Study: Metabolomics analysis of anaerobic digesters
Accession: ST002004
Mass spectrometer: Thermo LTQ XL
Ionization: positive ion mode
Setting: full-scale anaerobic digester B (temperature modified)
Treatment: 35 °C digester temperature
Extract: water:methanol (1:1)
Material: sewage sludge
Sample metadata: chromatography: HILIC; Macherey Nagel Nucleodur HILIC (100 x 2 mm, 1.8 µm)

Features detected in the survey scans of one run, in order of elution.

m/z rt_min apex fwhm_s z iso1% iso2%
152.959 5.30 1.6e4 7 - - -
286.106 5.30 1.4e4 17 - - -
259.245 5.30 9.5e3 27 - - -
112.895 5.30 9.4e3 28 - - -
164.110 5.33 3.2e5 30 - - -
414.321 5.33 3.7e4 205 - - -
103.955 5.33 1.2e4 15 - - -
113.070 5.33 1.1e4 38 - - -
371.298 5.33 1.1e4 27 - - -
286.107 5.36 1.8e4 26 - - -
546.399 5.37 1.8e4 61 - - -
59.060 5.39 3.7e5 16 - - -
198.922 5.39 1.2e4 20 - - -
251.069 5.41 1.6e4 48 - - -
166.072 5.41 1.3e4 41 - - -
274.259 5.41 9.5e3 14 - - -
504.330 5.42 8.2e3 13 - - -
274.287 5.44 8.9e3 24 - - -
79.992 5.45 8.9e3 5 - - -
164.110 5.47 3.9e5 11 - - -
83.060 5.47 3.3e4 59 - - -
88.075 5.48 2.8e5 7 - - -
81.987 5.48 6.2e4 58 - - -
515.243 5.48 5.1e4 9 1 35 -
104.992 5.48 2.2e4 5 - - -
182.948 5.48 2.2e4 8 - - -
166.974 5.48 2.0e4 6 - - -
145.096 5.48 1.9e4 45 - - -
168.932 5.48 1.2e4 7 - - -
79.991 5.48 1.1e4 5 - - -
146.980 5.50 1.6e5 24 - - -
286.120 5.50 1.9e4 21 - - -
143.081 5.50 1.2e4 16 - - -
112.050 5.51 1.5e5 7 - - -
177.032 5.51 4.5e4 71 - - -
274.267 5.53 2.5e4 29 - - -
200.902 5.53 1.6e4 25 - - -
406.202 5.53 9.8e3 40 - - -
286.108 5.54 1.6e4 11 - - -
141.065 5.54 1.1e4 34 - - -
